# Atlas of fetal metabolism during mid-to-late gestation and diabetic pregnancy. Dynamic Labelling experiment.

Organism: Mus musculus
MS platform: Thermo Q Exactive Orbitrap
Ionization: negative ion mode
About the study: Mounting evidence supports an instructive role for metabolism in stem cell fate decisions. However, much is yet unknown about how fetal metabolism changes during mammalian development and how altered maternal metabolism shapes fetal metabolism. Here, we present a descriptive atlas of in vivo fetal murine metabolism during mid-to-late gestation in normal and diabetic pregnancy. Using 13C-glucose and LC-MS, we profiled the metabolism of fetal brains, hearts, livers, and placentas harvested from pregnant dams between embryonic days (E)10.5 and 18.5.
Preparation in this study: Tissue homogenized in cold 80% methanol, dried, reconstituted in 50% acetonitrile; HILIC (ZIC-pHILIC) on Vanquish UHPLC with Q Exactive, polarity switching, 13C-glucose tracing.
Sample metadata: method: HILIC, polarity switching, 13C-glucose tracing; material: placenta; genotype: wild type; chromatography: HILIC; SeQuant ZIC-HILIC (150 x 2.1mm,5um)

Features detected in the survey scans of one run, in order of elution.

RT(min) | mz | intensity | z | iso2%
2.02 | 227.1278 | 8.2e4 | - | -
2.02 | 152.0702 | 8.1e4 | - | -
2.02 | 169.0856 | 7.9e4 | - | -
2.02 | 197.0807 | 7.6e4 | - | -
2.02 | 241.1436 | 7.6e4 | - | -
2.02 | 243.0865 | 7.3e4 | - | -
2.02 | 271.1544 | 7.1e4 | - | -
2.02 | 136.0389 | 6.9e4 | - | -
2.02 | 365.2311 | 6.8e4 | - | -
2.02 | 217.1071 | 6.8e4 | - | -
2.02 | 183.0649 | 6.6e4 | - | -
2.02 | 185.0444 | 6.6e4 | - | -
2.02 | 225.1121 | 6.3e4 | - | -
2.02 | 259.1179 | 6.2e4 | - | -
2.02 | 273.1336 | 6.0e4 | - | -
2.02 | 141.0543 | 4.9e4 | - | -
2.02 | 125.0957 | 4.9e4 | - | -
2.02 | 283.1178 | 4.4e4 | - | -
2.02 | 158.1172 | 4.2e4 | - | -
2.02 | 127.0386 | 4.2e4 | - | -
2.02 | 217.0706 | 4.2e4 | - | -
2.02 | 211.0598 | 3.6e4 | - | -
2.02 | 111.0437 | 3.5e4 | - | -
2.07 | 187.0599 | 1.5e5 | - | -
2.07 | 112.9841 | 1.5e5 | - | -
2.07 | 134.8932 | 9.4e4 | - | -
2.07 | 142.0495 | 8.5e4 | - | -
2.07 | 156.0652 | 5.9e4 | - | -
2.07 | 229.0705 | 3.6e4 | - | -
2.07 | 136.8902 | 2.7e4 | - | -
2.07 | 96.9682 | 2.5e4 | - | -
2.13 | 194.9046 | 1.9e5 | - | -
2.13 | 231.1339 | 1.7e5 | - | -
2.13 | 246.0562 | 1.5e5 | - | -
2.13 | 206.0456 | 1.5e5 | - | -
2.13 | 232.9235 | 1.3e5 | - | -
2.13 | 208.9334 | 1.1e5 | - | -
2.13 | 215.0460 | 1.0e5 | - | -
2.13 | 193.0163 | 9.4e4 | - | -
2.13 | 196.0638 | 8.0e4 | - | -
